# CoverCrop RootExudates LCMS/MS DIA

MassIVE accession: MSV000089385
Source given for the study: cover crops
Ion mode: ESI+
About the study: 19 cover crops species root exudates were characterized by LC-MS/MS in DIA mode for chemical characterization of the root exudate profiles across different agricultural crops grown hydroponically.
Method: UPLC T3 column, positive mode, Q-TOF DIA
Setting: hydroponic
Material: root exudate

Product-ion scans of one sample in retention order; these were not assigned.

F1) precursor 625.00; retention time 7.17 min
Abundant [>25%] at m/z 84.960; 201.047; 279.094; 280.206; 284.237; 286.253; 288.289; 298.253; 335.219; 425.164.

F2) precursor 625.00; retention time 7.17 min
Abundant [>25%] at m/z 84.960; 201.046; 279.094; 280.206; 284.237; 286.253; 288.290; 298.253; 433.275; 515.261.

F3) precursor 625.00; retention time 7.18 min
Abundant [>25%] at m/z 84.960; 201.046; 279.093; 280.207; 284.236; 286.252; 298.252; 353.159; 433.278; 515.261.

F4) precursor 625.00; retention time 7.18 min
Abundant [>25%] at m/z 84.960; 201.047; 214.253; 279.094; 284.236; 286.253; 298.253; 331.153; 353.158; 515.261.

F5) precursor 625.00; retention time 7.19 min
Abundant [>25%] at m/z 84.960; 214.253; 286.252; 515.261.
Less abundant [5-25%] at m/z 201.046; 215.256; 279.094; 298.253; 331.152; 353.156.

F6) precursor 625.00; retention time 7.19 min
Abundant [>25%] at m/z 214.253.
Less abundant [5-25%] at m/z 84.960; 201.046; 215.256; 279.094; 286.253; 298.252; 331.151; 353.158; 515.261.

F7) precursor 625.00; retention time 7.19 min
Abundant [>25%] at m/z 214.253.
Less abundant [5-25%] at m/z 84.960; 215.256; 279.094; 286.253; 298.252; 331.151; 353.158; 515.261; 573.287.

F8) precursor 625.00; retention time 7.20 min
Abundant [>25%] at m/z 214.253.
Less abundant [5-25%] at m/z 84.960; 201.047; 215.256; 279.093; 286.252; 298.252; 331.152; 573.288.
Low abundance [<5%] at m/z 425.163.

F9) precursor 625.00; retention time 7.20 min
Abundant [>25%] at m/z 214.253.
Less abundant [5-25%] at m/z 84.960; 201.047; 215.256; 279.094; 286.252; 298.253; 331.152.
Low abundance [<5%] at m/z 425.162; 573.287.

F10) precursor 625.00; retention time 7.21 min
Abundant [>25%] at m/z 214.253.
Less abundant [5-25%] at m/z 84.960; 201.046; 215.256; 279.093; 286.253; 298.253; 331.151; 513.267; 557.199.

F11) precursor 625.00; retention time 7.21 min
Abundant [>25%] at m/z 214.253.
Less abundant [5-25%] at m/z 84.960; 201.046; 215.257; 279.093; 286.253; 298.253; 331.152; 513.267; 557.200.

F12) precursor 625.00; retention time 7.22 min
Abundant [>25%] at m/z 214.253; 513.266.
Less abundant [5-25%] at m/z 84.960; 201.047; 215.257; 279.094; 286.252; 298.253; 331.151; 557.199.

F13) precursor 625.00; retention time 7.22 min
Abundant [>25%] at m/z 84.960; 214.253; 286.253; 298.252; 513.266; 557.200.
Less abundant [5-25%] at m/z 201.047; 279.094; 331.151; 514.270.

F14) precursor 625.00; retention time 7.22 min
Abundant [>25%] at m/z 84.960; 214.253; 286.252; 298.253; 513.267; 557.201.
Less abundant [5-25%] at m/z 201.047; 279.093; 299.181; 514.271.

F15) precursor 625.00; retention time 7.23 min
Abundant [>25%] at m/z 84.960; 201.047; 214.253; 279.093; 286.253; 298.253; 299.183; 513.266; 573.288.
Less abundant [5-25%] at m/z 514.270.

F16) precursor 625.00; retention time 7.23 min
Abundant [>25%] at m/z 84.960; 201.047; 214.253; 279.093; 286.252; 298.252; 299.183; 513.267; 573.289.
Less abundant [5-25%] at m/z 280.206.

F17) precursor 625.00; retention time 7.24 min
Abundant [>25%] at m/z 84.960; 286.253; 298.253; 299.183; 513.267; 573.287.
Less abundant [5-25%] at m/z 201.047; 279.094; 491.237; 617.316.

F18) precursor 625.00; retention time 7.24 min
Abundant [>25%] at m/z 84.960; 286.253; 299.183.
Less abundant [5-25%] at m/z 172.170; 201.046; 228.269; 279.094; 298.253; 491.239; 573.289.

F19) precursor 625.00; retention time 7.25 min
Abundant [>25%] at m/z 84.960; 172.170; 228.269; 286.254; 298.253; 299.183.
Less abundant [5-25%] at m/z 201.046; 279.093; 491.238; 617.314.

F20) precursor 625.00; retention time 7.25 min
Abundant [>25%] at m/z 172.169; 228.268; 299.183.
Less abundant [5-25%] at m/z 84.960; 201.047; 229.272; 279.094; 286.253; 298.253; 617.314.

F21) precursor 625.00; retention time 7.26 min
Abundant [>25%] at m/z 228.268; 299.182.
Less abundant [5-25%] at m/z 84.960; 172.170; 201.046; 229.272; 279.094; 286.253; 298.253; 431.261.

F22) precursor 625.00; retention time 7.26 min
Abundant [>25%] at m/z 228.269.
Less abundant [5-25%] at m/z 84.960; 172.170; 229.272; 279.094; 286.253; 298.253; 299.184; 431.262; 505.335.

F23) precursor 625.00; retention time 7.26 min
Abundant [>25%] at m/z 228.269.
Less abundant [5-25%] at m/z 84.960; 172.170; 201.046; 229.272; 242.284; 286.253; 298.253; 431.261; 505.334.

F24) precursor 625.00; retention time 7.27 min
Abundant [>25%] at m/z 228.269; 242.285.
Less abundant [5-25%] at m/z 84.960; 201.047; 229.272; 279.094; 286.253; 298.252; 431.262; 505.333.

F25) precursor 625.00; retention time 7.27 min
Abundant [>25%] at m/z 228.269; 242.284; 431.261.
Less abundant [5-25%] at m/z 84.960; 201.047; 229.272; 279.093; 286.253; 298.253; 505.334.

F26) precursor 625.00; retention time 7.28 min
Abundant [>25%] at m/z 84.959; 228.268; 242.284; 431.261; 495.125; 505.333.
Less abundant [5-25%] at m/z 286.253; 298.252; 511.157; 617.313.

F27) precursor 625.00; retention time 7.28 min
Abundant [>25%] at m/z 84.960; 228.269; 242.284; 286.252; 298.253; 431.261; 495.125; 505.333; 511.156; 617.313.

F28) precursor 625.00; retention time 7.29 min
Abundant [>25%] at m/z 228.268; 242.284; 431.261; 495.126; 505.334.
Less abundant [5-25%] at m/z 84.960; 286.253; 298.253; 496.128; 617.314.

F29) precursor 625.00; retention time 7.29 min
Abundant [>25%] at m/z 431.261; 495.125; 505.334.
Less abundant [5-25%] at m/z 84.960; 228.268; 286.253; 298.252; 496.128; 511.157; 617.314.

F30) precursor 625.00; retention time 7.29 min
Abundant [>25%] at m/z 431.261; 495.126; 505.334.
Less abundant [5-25%] at m/z 84.960; 180.139; 279.094; 286.253; 298.253; 496.129; 506.339.

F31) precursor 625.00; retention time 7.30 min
Abundant [>25%] at m/z 431.261; 495.126; 505.334.
Less abundant [5-25%] at m/z 84.960; 180.139; 286.253; 298.253; 432.265; 496.129; 506.337.

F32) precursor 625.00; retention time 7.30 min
Abundant [>25%] at m/z 431.261; 495.126; 505.334.
Less abundant [5-25%] at m/z 84.960; 279.094; 286.253; 298.253; 432.264; 496.130; 506.339.

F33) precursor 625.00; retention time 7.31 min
Abundant [>25%] at m/z 431.261; 495.126; 505.334.
Less abundant [5-25%] at m/z 84.960; 279.093; 286.253; 298.253; 432.264; 496.130; 506.337.

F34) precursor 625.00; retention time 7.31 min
Abundant [>25%] at m/z 431.261; 495.126; 505.334.
Less abundant [5-25%] at m/z 84.960; 262.177; 279.094; 286.253; 298.253; 432.265; 506.337.

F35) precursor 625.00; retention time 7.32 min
Abundant [>25%] at m/z 431.261; 505.334.
Less abundant [5-25%] at m/z 84.960; 210.222; 262.177; 286.253; 298.253; 432.264; 495.126; 506.337.

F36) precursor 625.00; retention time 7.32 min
Abundant [>25%] at m/z 431.261; 505.334.
Less abundant [5-25%] at m/z 84.960; 210.222; 262.177; 286.253; 298.252; 357.167; 432.265; 506.337.

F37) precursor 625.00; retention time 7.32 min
Abundant [>25%] at m/z 431.261; 505.334.
Less abundant [5-25%] at m/z 84.960; 210.221; 262.177; 286.253; 298.253; 357.168; 432.264; 506.338.

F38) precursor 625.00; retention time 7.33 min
Abundant [>25%] at m/z 431.261; 505.334.
Less abundant [5-25%] at m/z 84.960; 210.222; 262.177; 286.253; 298.253; 432.265; 506.337; 617.314.

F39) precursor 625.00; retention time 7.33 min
Abundant [>25%] at m/z 431.261; 505.334.
Less abundant [5-25%] at m/z 84.960; 262.177; 272.257; 286.252; 432.265; 506.338; 569.199; 617.314.

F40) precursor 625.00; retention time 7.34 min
Abundant [>25%] at m/z 431.261; 505.334.
Less abundant [5-25%] at m/z 84.960; 262.177; 272.257; 286.253; 298.253; 432.265; 506.337; 569.198.

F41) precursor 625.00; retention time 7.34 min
Abundant [>25%] at m/z 431.261; 505.334.
Less abundant [5-25%] at m/z 272.258; 286.252; 506.338; 569.199.
Low abundance [<5%] at m/z 84.960; 262.176; 298.253; 432.266.

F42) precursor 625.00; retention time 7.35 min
Abundant [>25%] at m/z 505.334.
Less abundant [5-25%] at m/z 286.253; 431.261; 506.338; 511.157; 569.198.
Low abundance [<5%] at m/z 84.960; 272.258; 298.252; 432.265.

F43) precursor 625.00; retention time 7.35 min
Abundant [>25%] at m/z 505.334; 511.157.
Less abundant [5-25%] at m/z 265.107; 431.261; 436.208; 506.338; 512.160; 569.199.
Low abundance [<5%] at m/z 84.960; 286.253.

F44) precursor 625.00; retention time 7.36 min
Abundant [>25%] at m/z 505.334; 511.157.
Less abundant [5-25%] at m/z 207.065; 265.107; 431.261; 436.209; 506.337; 512.160; 569.200.
Low abundance [<5%] at m/z 149.024.

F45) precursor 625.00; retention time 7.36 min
Abundant [>25%] at m/z 505.334; 511.157; 512.160.
Less abundant [5-25%] at m/z 149.023; 207.065; 265.107; 431.261; 436.209; 471.165; 506.337.

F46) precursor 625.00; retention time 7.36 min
Abundant [>25%] at m/z 505.334; 511.157; 512.160.
Less abundant [5-25%] at m/z 149.023; 207.065; 265.107; 355.081; 436.208; 471.164; 506.338.

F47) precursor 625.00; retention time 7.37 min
Abundant [>25%] at m/z 505.334; 511.157; 512.160.
Less abundant [5-25%] at m/z 149.023; 207.065; 265.107; 355.081; 436.209; 471.164; 506.337.

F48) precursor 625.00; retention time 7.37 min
Abundant [>25%] at m/z 505.334; 511.156; 512.160.
Less abundant [5-25%] at m/z 149.023; 207.065; 265.107; 355.081; 436.209; 471.164; 506.337.

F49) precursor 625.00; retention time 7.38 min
Abundant [>25%] at m/z 505.334; 511.157; 512.161.
Less abundant [5-25%] at m/z 149.023; 207.065; 265.107; 355.081; 436.210; 471.165; 506.338.

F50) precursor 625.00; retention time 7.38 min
Abundant [>25%] at m/z 505.334; 511.156.
Less abundant [5-25%] at m/z 149.023; 189.055; 207.065; 265.107; 355.080; 471.164; 506.337; 512.160.

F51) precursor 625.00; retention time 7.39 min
Abundant [>25%] at m/z 505.334; 511.156.
Less abundant [5-25%] at m/z 149.023; 207.065; 265.107; 355.081; 471.164; 506.338; 512.160; 549.360.

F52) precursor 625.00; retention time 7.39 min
Abundant [>25%] at m/z 505.334; 511.156.
Less abundant [5-25%] at m/z 207.065; 265.107; 363.250; 506.337; 512.160; 549.360.
Low abundance [<5%] at m/z 84.960; 149.023.

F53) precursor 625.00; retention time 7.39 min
Abundant [>25%] at m/z 505.334; 511.157.
Less abundant [5-25%] at m/z 84.960; 265.107; 363.250; 506.338; 512.160; 549.360.
Low abundance [<5%] at m/z 207.066; 286.253.

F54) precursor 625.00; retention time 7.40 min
Abundant [>25%] at m/z 505.334; 511.156.
Less abundant [5-25%] at m/z 149.023; 207.065; 254.210; 265.106; 363.250; 506.337; 512.160; 549.360.

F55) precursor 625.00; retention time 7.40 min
Abundant [>25%] at m/z 505.334; 511.157.
Less abundant [5-25%] at m/z 149.024; 207.065; 254.212; 265.107; 355.081; 506.337; 512.160; 549.360.

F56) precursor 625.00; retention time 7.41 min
Abundant [>25%] at m/z 505.334; 511.157; 512.160.
Less abundant [5-25%] at m/z 149.023; 207.065; 265.107; 355.081; 471.166; 506.337; 549.360.

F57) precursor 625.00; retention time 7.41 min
Abundant [>25%] at m/z 505.334; 511.157.
Less abundant [5-25%] at m/z 149.023; 207.065; 265.107; 355.080; 471.165; 506.337; 512.160; 549.360.

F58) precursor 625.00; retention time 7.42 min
Abundant [>25%] at m/z 505.334; 511.156; 512.160.
Less abundant [5-25%] at m/z 149.023; 207.065; 265.107; 355.080; 471.165; 506.337; 549.359.

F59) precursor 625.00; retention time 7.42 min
Abundant [>25%] at m/z 511.156; 512.160.
Less abundant [5-25%] at m/z 149.023; 189.055; 207.065; 265.107; 355.081; 471.164; 505.334; 549.359.

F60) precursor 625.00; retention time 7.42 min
Abundant [>25%] at m/z 511.157.
Less abundant [5-25%] at m/z 149.023; 189.055; 207.065; 265.107; 355.081; 471.165; 505.334; 512.160; 549.359.

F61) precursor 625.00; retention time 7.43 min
Abundant [>25%] at m/z 511.157; 512.161.
Less abundant [5-25%] at m/z 149.023; 207.065; 265.107; 355.080; 413.178; 471.165; 505.334; 549.359.

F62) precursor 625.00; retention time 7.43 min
Abundant [>25%] at m/z 511.157.
Less abundant [5-25%] at m/z 149.023; 207.065; 265.107; 355.081; 413.178; 429.188; 505.334; 512.160; 549.360.

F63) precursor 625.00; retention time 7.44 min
Abundant [>25%] at m/z 511.157; 512.161.
Less abundant [5-25%] at m/z 149.023; 207.065; 265.107; 355.081; 413.178; 429.188; 505.334; 549.359.

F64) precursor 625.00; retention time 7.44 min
Abundant [>25%] at m/z 413.177; 505.334; 511.156; 549.359.
Less abundant [5-25%] at m/z 84.960; 149.024; 207.065; 265.107; 429.187; 512.160.

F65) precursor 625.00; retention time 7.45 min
Abundant [>25%] at m/z 413.177; 429.188; 505.333; 511.157; 549.360.
Less abundant [5-25%] at m/z 84.960; 207.065; 265.107; 512.160; 550.364.

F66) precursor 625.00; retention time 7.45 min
Abundant [>25%] at m/z 511.157; 549.359.
Less abundant [5-25%] at m/z 84.959; 207.065; 265.107; 413.177; 429.187; 505.334; 512.160; 593.386.

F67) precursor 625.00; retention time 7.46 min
Abundant [>25%] at m/z 511.157; 549.360.
Less abundant [5-25%] at m/z 84.960; 265.107; 413.178; 429.188; 443.233; 505.334; 512.160; 593.386.

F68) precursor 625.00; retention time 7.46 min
Abundant [>25%] at m/z 511.157; 549.360.
Less abundant [5-25%] at m/z 84.960; 149.024; 207.066; 265.107; 443.233; 505.334; 512.160; 593.386.

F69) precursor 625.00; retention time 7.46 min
Abundant [>25%] at m/z 443.232; 511.157.
Less abundant [5-25%] at m/z 84.960; 207.065; 265.107; 444.237; 505.334; 512.160; 549.360; 593.386.

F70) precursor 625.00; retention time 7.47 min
Abundant [>25%] at m/z 443.233; 511.157.
Less abundant [5-25%] at m/z 149.023; 207.066; 265.107; 347.267; 444.236; 512.160; 549.360; 593.387.

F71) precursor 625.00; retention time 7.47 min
Abundant [>25%] at m/z 443.232; 511.156.
Less abundant [5-25%] at m/z 84.960; 207.066; 265.107; 347.266; 444.236; 512.160; 549.361; 593.385.

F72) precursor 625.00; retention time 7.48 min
Abundant [>25%] at m/z 347.267; 443.232; 511.157; 593.385.
Less abundant [5-25%] at m/z 84.960; 208.170; 373.198; 503.319; 512.160; 549.360.

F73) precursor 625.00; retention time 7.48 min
Abundant [>25%] at m/z 347.267; 443.233; 511.156; 549.360; 593.386.
Less abundant [5-25%] at m/z 84.960; 208.170; 373.199; 503.318; 512.160.

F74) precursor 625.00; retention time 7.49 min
Abundant [>25%] at m/z 84.960; 208.170; 279.093; 347.267; 373.198; 443.232; 503.318; 511.157; 549.359; 593.386.

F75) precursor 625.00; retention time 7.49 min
Abundant [>25%] at m/z 84.960; 347.266; 503.318; 511.157; 549.360; 593.385.
Less abundant [5-25%] at m/z 279.093; 300.268; 373.197; 594.390.

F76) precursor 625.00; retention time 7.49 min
Abundant [>25%] at m/z 84.960; 503.318; 593.387; 594.389.
Less abundant [5-25%] at m/z 201.045; 279.094; 298.253; 300.268; 511.157; 549.360.

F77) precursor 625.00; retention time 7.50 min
Abundant [>25%] at m/z 84.960; 503.318; 593.385; 594.389.
Less abundant [5-25%] at m/z 201.047; 279.094; 286.253; 298.253; 300.268; 429.244.

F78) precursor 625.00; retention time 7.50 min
Abundant [>25%] at m/z 84.960; 503.317; 593.386.
Less abundant [5-25%] at m/z 201.047; 279.093; 286.252; 298.253; 300.268; 429.246; 594.389.

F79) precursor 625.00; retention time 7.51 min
Abundant [>25%] at m/z 84.960; 503.318; 593.385; 594.390.
Less abundant [5-25%] at m/z 201.046; 279.093; 286.254; 298.254; 300.269; 429.246.

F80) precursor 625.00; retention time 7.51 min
Abundant [>25%] at m/z 84.959; 503.318; 593.386.
Less abundant [5-25%] at m/z 201.047; 279.093; 286.253; 298.253; 300.268; 429.245; 594.389.

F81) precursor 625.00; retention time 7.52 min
Abundant [>25%] at m/z 84.960; 279.094; 429.188; 503.318; 593.386.
Less abundant [5-25%] at m/z 201.046; 298.253; 300.268; 504.323; 594.388.

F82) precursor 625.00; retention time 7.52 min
Abundant [>25%] at m/z 84.960; 201.047; 279.093; 300.269; 357.168; 429.188; 503.318; 593.386.
Less abundant [5-25%] at m/z 298.253; 594.389.

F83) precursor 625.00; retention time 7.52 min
Abundant [>25%] at m/z 84.960; 201.046; 279.094; 298.253; 300.269; 357.167; 429.188; 503.318; 593.386.
Less abundant [5-25%] at m/z 286.253.

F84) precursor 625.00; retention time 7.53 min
Abundant [>25%] at m/z 84.960; 201.046; 279.094; 286.254; 298.253; 300.269; 357.168; 429.189; 503.318; 593.386.

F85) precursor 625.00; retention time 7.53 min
Abundant [>25%] at m/z 84.960; 265.180; 279.093; 300.268; 357.168; 429.188; 503.318; 593.386.
Less abundant [5-25%] at m/z 201.047; 240.196.

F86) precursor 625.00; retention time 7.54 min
Abundant [>25%] at m/z 84.959; 201.046; 240.195; 265.179; 279.093; 300.268; 399.199; 429.188; 503.318; 593.386.

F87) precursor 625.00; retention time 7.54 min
Abundant [>25%] at m/z 84.960; 201.047; 240.196; 265.180; 279.094; 300.269; 399.199; 429.189; 503.318; 593.387.

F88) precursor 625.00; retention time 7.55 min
Abundant [>25%] at m/z 84.960; 201.046; 240.196; 265.179; 279.093; 300.268; 399.199; 429.188; 503.318; 593.386.

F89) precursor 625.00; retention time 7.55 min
Abundant [>25%] at m/z 84.960; 240.196; 265.180; 300.269; 399.199; 503.319.
Less abundant [5-25%] at m/z 167.107; 201.046; 279.094; 298.253.

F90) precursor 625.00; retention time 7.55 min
Abundant [>25%] at m/z 399.199; 503.319.
Less abundant [5-25%] at m/z 84.960; 201.046; 240.196; 265.180; 279.094; 288.269; 300.268; 400.202.

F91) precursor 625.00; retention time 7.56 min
Abundant [>25%] at m/z 399.198.
Less abundant [5-25%] at m/z 84.960; 201.046; 279.094; 288.269; 300.268; 327.142; 400.202; 503.318; 563.341.

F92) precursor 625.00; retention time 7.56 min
Abundant [>25%] at m/z 399.198.
Less abundant [5-25%] at m/z 84.960; 300.267; 327.142; 400.202; 503.318.
Low abundance [<5%] at m/z 201.046; 279.093; 288.268; 343.136.

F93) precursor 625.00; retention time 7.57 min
Abundant [>25%] at m/z 399.199.
Less abundant [5-25%] at m/z 327.141; 400.202.
Low abundance [<5%] at m/z 84.960; 201.047; 279.093; 288.269; 300.268; 343.136; 503.319.

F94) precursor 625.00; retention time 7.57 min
Abundant [>25%] at m/z 399.198.
Less abundant [5-25%] at m/z 327.141; 400.202.
Low abundance [<5%] at m/z 84.960; 279.094; 300.268; 343.137; 399.400; 401.205; 503.318.

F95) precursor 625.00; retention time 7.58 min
Abundant [>25%] at m/z 399.198.
Less abundant [5-25%] at m/z 327.141; 400.202.
Low abundance [<5%] at m/z 84.960; 279.094; 300.268; 339.192; 343.136; 399.400; 401.204.

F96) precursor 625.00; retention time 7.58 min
Abundant [>25%] at m/z 399.198.
Less abundant [5-25%] at m/z 300.268; 327.141; 400.202.
Low abundance [<5%] at m/z 84.960; 201.047; 279.093; 339.192; 343.136; 399.401.

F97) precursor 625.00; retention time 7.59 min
Abundant [>25%] at m/z 399.198.
Less abundant [5-25%] at m/z 300.268; 327.141; 339.193; 400.202.
Low abundance [<5%] at m/z 84.960; 201.046; 236.143; 279.094; 343.137.

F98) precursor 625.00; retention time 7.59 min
Abundant [>25%] at m/z 399.198.
Less abundant [5-25%] at m/z 84.960; 300.268; 327.141; 339.193; 400.202.
Low abundance [<5%] at m/z 201.047; 236.144; 279.093; 437.192.

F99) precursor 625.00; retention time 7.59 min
Abundant [>25%] at m/z 399.199.
Less abundant [5-25%] at m/z 84.960; 201.046; 279.093; 300.268; 327.142; 339.192; 369.204; 400.202; 437.194.

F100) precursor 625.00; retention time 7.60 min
Abundant [>25%] at m/z 84.960; 300.268; 369.203; 399.198; 437.192.
Less abundant [5-25%] at m/z 201.047; 236.145; 279.094; 312.269; 400.203.
